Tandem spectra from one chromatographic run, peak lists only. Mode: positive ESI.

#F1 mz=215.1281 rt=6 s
mz:121.0296 ab:4
mz:123.0836 ab:3
mz:131.0496 ab:3
mz:131.0690 ab:3
mz:131.0824 ab:4
mz:131.9682 ab:4
mz:140.0014 ab:4
mz:149.0230 ab:100
mz:149.9716 ab:3
mz:158.0112 ab:7
mz:161.1172 ab:3
mz:172.9868 ab:4
mz:173.1218 ab:12
mz:173.1369 ab:2
mz:205.0875 ab:4
mz:205.1805 ab:6

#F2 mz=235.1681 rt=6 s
mz:57.0730 ab:24
mz:101.0592 ab:6
mz:123.0406 ab:4
mz:149.0211 ab:100
mz:149.9735 ab:13
mz:158.0142 ab:16
mz:173.1302 ab:6
mz:179.1029 ab:20
mz:190.9554 ab:5
mz:205.1097 ab:8
mz:215.1231 ab:22
mz:215.1337 ab:7
mz:215.1598 ab:23
mz:218.1078 ab:5
mz:235.1668 ab:58

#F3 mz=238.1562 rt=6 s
mz:59.0524 ab:10
mz:84.0839 ab:10
mz:87.0423 ab:6
mz:140.0031 ab:6
mz:149.0221 ab:43
mz:155.0823 ab:10
mz:155.1178 ab:5
mz:158.0112 ab:15
mz:173.1323 ab:14
mz:179.1104 ab:27
mz:196.9137 ab:6
mz:205.1694 ab:9
mz:209.0765 ab:6
mz:215.1225 ab:35
mz:215.1631 ab:6
mz:218.1005 ab:20
mz:235.1669 ab:100
mz:238.1523 ab:45

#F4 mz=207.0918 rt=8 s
mz:59.0579 ab:73
mz:123.0802 ab:60
mz:133.0880 ab:63
mz:148.0401 ab:33
mz:148.1036 ab:33
mz:148.1148 ab:17
mz:150.0250 ab:33
mz:151.0239 ab:100
mz:165.0517 ab:35
mz:165.0698 ab:87
mz:165.0979 ab:17

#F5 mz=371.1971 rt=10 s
mz:59.0625 ab:100
mz:129.0546 ab:3
mz:143.0838 ab:2
mz:147.0657 ab:3
mz:187.1065 ab:4
mz:187.1395 ab:6
mz:207.0708 ab:3
mz:229.0926 ab:3
mz:229.1167 ab:15
mz:229.1452 ab:4
mz:229.1645 ab:6
mz:259.1899 ab:3
mz:268.9770 ab:4
mz:371.1984 ab:50

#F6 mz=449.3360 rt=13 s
mz:59.0599 ab:100
mz:171.0998 ab:3
mz:171.1400 ab:11
mz:301.1292 ab:5
mz:366.1581 ab:4

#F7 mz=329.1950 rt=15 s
mz:59.0594 ab:34
mz:98.9793 ab:48
mz:123.0719 ab:8
mz:128.9469 ab:7
mz:174.9829 ab:99
mz:176.9808 ab:48
mz:183.0515 ab:18
mz:197.0675 ab:23
mz:229.0957 ab:8
mz:250.9876 ab:46
mz:252.9863 ab:100
mz:255.1079 ab:31
mz:262.9658 ab:8
mz:269.1703 ab:8
mz:270.1321 ab:23
mz:311.1761 ab:9
mz:312.1815 ab:7
mz:312.2084 ab:13

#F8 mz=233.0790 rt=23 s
mz:136.9394 ab:88
mz:145.1067 ab:2
mz:150.9751 ab:5
mz:218.9424 ab:52
mz:218.9804 ab:13
mz:219.0917 ab:2
mz:219.1708 ab:2
mz:233.0776 ab:100

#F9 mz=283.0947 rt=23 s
mz:112.8905 ab:2
mz:136.9407 ab:19
mz:150.9745 ab:5
mz:218.9413 ab:44
mz:218.9797 ab:9
mz:232.9622 ab:11
mz:232.9767 ab:3
mz:233.0783 ab:100
mz:283.0939 ab:44

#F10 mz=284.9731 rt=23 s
mz:104.9896 ab:5
mz:112.8953 ab:81
mz:120.9659 ab:38
mz:136.9400 ab:12
mz:150.9801 ab:4
mz:186.8272 ab:5
mz:202.9688 ab:71
mz:218.9423 ab:41
mz:218.9816 ab:6
mz:218.9935 ab:2
mz:232.9612 ab:5
mz:233.0519 ab:4
mz:233.0770 ab:100
mz:283.0382 ab:14
mz:283.0953 ab:63
mz:283.1512 ab:3
mz:283.2087 ab:3
mz:284.9710 ab:37

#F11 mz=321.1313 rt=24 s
mz:136.9406 ab:11
mz:138.9385 ab:52
mz:140.9375 ab:8
mz:202.9703 ab:10
mz:218.9418 ab:25
mz:220.9048 ab:4
mz:220.9418 ab:46
mz:220.9971 ab:3
mz:222.8980 ab:3
mz:233.0784 ab:13
mz:234.9144 ab:3
mz:236.9151 ab:22
mz:283.0954 ab:9
mz:284.9708 ab:12
mz:285.1185 ab:5
mz:318.9175 ab:21
mz:319.1044 ab:65
mz:321.1276 ab:100

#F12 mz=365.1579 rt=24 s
mz:112.8960 ab:22
mz:136.9403 ab:5
mz:138.9383 ab:11
mz:140.9357 ab:4
mz:202.9696 ab:4
mz:218.9420 ab:9
mz:220.9416 ab:19
mz:233.0778 ab:9
mz:236.9175 ab:10
mz:267.1013 ab:7
mz:283.0952 ab:6
mz:318.9184 ab:15
mz:319.1049 ab:36
mz:320.9182 ab:4
mz:321.0642 ab:4
mz:321.0973 ab:9
mz:321.1295 ab:71
mz:365.1565 ab:100

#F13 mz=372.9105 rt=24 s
mz:96.9252 ab:5
mz:136.9400 ab:20
mz:218.9394 ab:5
mz:220.9415 ab:6
mz:236.9137 ab:7
mz:267.1042 ab:4
mz:283.0960 ab:4
mz:290.9051 ab:100
mz:318.9165 ab:11
mz:319.0905 ab:7
mz:319.1136 ab:12
mz:319.1555 ab:4
mz:321.0696 ab:4
mz:321.1310 ab:39
mz:364.9960 ab:8
mz:365.0928 ab:8
mz:365.1552 ab:92
mz:372.9093 ab:26

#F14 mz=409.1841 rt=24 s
mz:112.8948 ab:4
mz:114.8925 ab:13
mz:136.9388 ab:15
mz:212.8670 ab:7
mz:212.9708 ab:18
mz:234.9177 ab:5
mz:267.0956 ab:4
mz:290.9023 ab:86
mz:310.8462 ab:24
mz:310.9451 ab:7
mz:319.1042 ab:12
mz:321.1297 ab:23
mz:365.1013 ab:8
mz:365.1565 ab:46
mz:372.9093 ab:20
mz:373.1482 ab:6
mz:373.2466 ab:15
mz:409.1835 ab:100

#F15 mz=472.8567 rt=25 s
mz:112.8958 ab:7
mz:136.9396 ab:6
mz:138.9378 ab:5
mz:218.9430 ab:2
mz:220.9424 ab:2
mz:292.8767 ab:18
mz:327.1474 ab:6
mz:341.1671 ab:3
mz:400.1784 ab:2
mz:429.2179 ab:100
mz:453.2050 ab:38

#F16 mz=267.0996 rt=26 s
mz:67.0537 ab:2
mz:105.0807 ab:4
mz:133.0635 ab:3
mz:166.9559 ab:15
mz:168.9443 ab:13
mz:168.9563 ab:8
mz:249.1892 ab:19
mz:267.0989 ab:100

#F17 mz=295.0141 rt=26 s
mz:112.8962 ab:4
mz:114.8926 ab:16
mz:136.9409 ab:11
mz:138.9406 ab:2
mz:157.0517 ab:2
mz:158.0508 ab:2
mz:166.9497 ab:2
mz:168.9480 ab:4
mz:212.9739 ab:11
mz:221.1086 ab:3
mz:235.0123 ab:2
mz:249.1801 ab:3
mz:250.1203 ab:2
mz:267.0181 ab:2
mz:267.1003 ab:40
mz:267.1486 ab:6
mz:267.2001 ab:4
mz:295.0129 ab:100

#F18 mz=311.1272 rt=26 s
mz:114.8926 ab:14
mz:136.9407 ab:19
mz:202.9673 ab:6
mz:209.1165 ab:10
mz:212.8685 ab:5
mz:212.9720 ab:21
mz:218.9437 ab:36
mz:237.1144 ab:9
mz:267.0985 ab:11
mz:295.0148 ab:50
mz:295.0920 ab:11
mz:295.1237 ab:5
mz:295.1391 ab:6
mz:300.9457 ab:24
mz:301.0747 ab:6
mz:301.0990 ab:7
mz:301.1408 ab:58
mz:311.1242 ab:100

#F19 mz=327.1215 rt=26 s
mz:136.9396 ab:8
mz:218.9420 ab:32
mz:234.9172 ab:16
mz:295.0172 ab:4
mz:301.1384 ab:4
mz:311.1275 ab:7
mz:316.1152 ab:2
mz:316.9192 ab:15
mz:317.0591 ab:2
mz:317.1143 ab:100
mz:327.1217 ab:37

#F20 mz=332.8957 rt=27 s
mz:136.9401 ab:100
mz:218.9427 ab:9
mz:234.9166 ab:78
mz:316.9222 ab:8
mz:317.0588 ab:2
mz:317.1143 ab:40
mz:327.1215 ab:27
mz:332.8961 ab:17

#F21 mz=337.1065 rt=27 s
mz:59.0627 ab:5
mz:136.9397 ab:8
mz:138.9388 ab:17
mz:176.8749 ab:9
mz:218.9485 ab:4
mz:234.9149 ab:62
mz:236.9165 ab:24
mz:255.1097 ab:5
mz:316.9236 ab:4
mz:317.1162 ab:17
mz:327.1187 ab:14
mz:332.8999 ab:15
mz:333.0978 ab:3
mz:334.8926 ab:9
mz:335.0874 ab:5
mz:335.1262 ab:7
mz:335.1525 ab:5
mz:337.1038 ab:100

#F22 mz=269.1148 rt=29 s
mz:131.0486 ab:31
mz:131.0845 ab:31
mz:144.0594 ab:33
mz:159.0810 ab:62
mz:163.0759 ab:29
mz:164.0805 ab:91
mz:173.1266 ab:25
mz:239.1666 ab:23
mz:240.1299 ab:32
mz:245.1111 ab:100
mz:251.2044 ab:25
mz:253.0835 ab:27
mz:253.1386 ab:80
mz:255.0959 ab:81
mz:255.1559 ab:54
mz:257.0694 ab:26
mz:257.1205 ab:38
mz:257.1418 ab:69

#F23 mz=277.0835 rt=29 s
mz:129.0189 ab:5
mz:157.0486 ab:23
mz:159.0820 ab:8
mz:164.0797 ab:6
mz:203.0917 ab:5
mz:240.1360 ab:6
mz:245.1158 ab:12
mz:253.1360 ab:6
mz:253.1776 ab:5
mz:255.0995 ab:5
mz:255.1181 ab:5
mz:257.0628 ab:6
mz:257.1157 ab:4
mz:269.0831 ab:6
mz:269.1147 ab:14
mz:269.1312 ab:9
mz:269.1771 ab:5
mz:277.0822 ab:100

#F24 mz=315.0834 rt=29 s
mz:59.0624 ab:58
mz:135.0833 ab:24
mz:147.0658 ab:14
mz:150.0255 ab:13
mz:165.0777 ab:14
mz:187.0019 ab:13
mz:277.0829 ab:47
mz:277.0989 ab:14
mz:281.1163 ab:41
mz:281.1398 ab:98
mz:281.1829 ab:11
mz:281.2343 ab:12
mz:282.1432 ab:18
mz:299.1156 ab:91
mz:299.1568 ab:17
mz:299.1872 ab:19
mz:299.2293 ab:13
mz:315.0881 ab:100

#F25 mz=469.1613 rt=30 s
mz:267.1236 ab:2
mz:387.1774 ab:29
mz:404.2093 ab:4
mz:445.2341 ab:100
mz:452.1688 ab:3
mz:469.1656 ab:16

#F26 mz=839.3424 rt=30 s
mz:425.1356 ab:88
mz:453.1663 ab:100
mz:811.3118 ab:3
mz:839.3403 ab:21

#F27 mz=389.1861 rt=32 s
mz:59.0633 ab:4
mz:88.1136 ab:3
mz:105.0712 ab:18
mz:106.0731 ab:8
mz:121.0624 ab:5
mz:122.0689 ab:4
mz:147.0782 ab:3
mz:241.0380 ab:4
mz:241.1450 ab:3
mz:241.1770 ab:13
mz:291.1231 ab:2
mz:333.2461 ab:3
mz:351.2093 ab:3
mz:352.2384 ab:4
mz:369.1684 ab:100
mz:369.2392 ab:5
mz:369.2659 ab:4
mz:389.1861 ab:78

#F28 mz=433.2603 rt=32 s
mz:107.0855 ab:3
mz:119.0854 ab:48
mz:120.0886 ab:32
mz:129.0543 ab:3
mz:135.0802 ab:24
mz:136.0836 ab:14
mz:147.0646 ab:3
mz:281.1389 ab:8
mz:282.1421 ab:12
mz:398.2038 ab:3
mz:415.2125 ab:4
mz:416.2155 ab:100

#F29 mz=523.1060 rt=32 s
mz:119.0853 ab:13
mz:120.0887 ab:9
mz:135.0796 ab:12
mz:136.0833 ab:8
mz:281.1378 ab:4
mz:282.1423 ab:7
mz:416.2171 ab:100
mz:425.1358 ab:17
mz:433.2429 ab:14
mz:523.1112 ab:2

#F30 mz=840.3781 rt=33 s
mz:416.2155 ab:2
mz:425.1369 ab:31
mz:426.1408 ab:27
mz:453.1682 ab:93
mz:454.1723 ab:100

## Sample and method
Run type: pooled QC
Dataset: Metabolomics Workbench ST000682 - GNPS - Retinal tissue knockout to study efflux of cholesterol (AGCA1/G1 double KO - TY and LysM cre) - part II
Tags: Metabolomics Workbench, ST000682, MS analysis
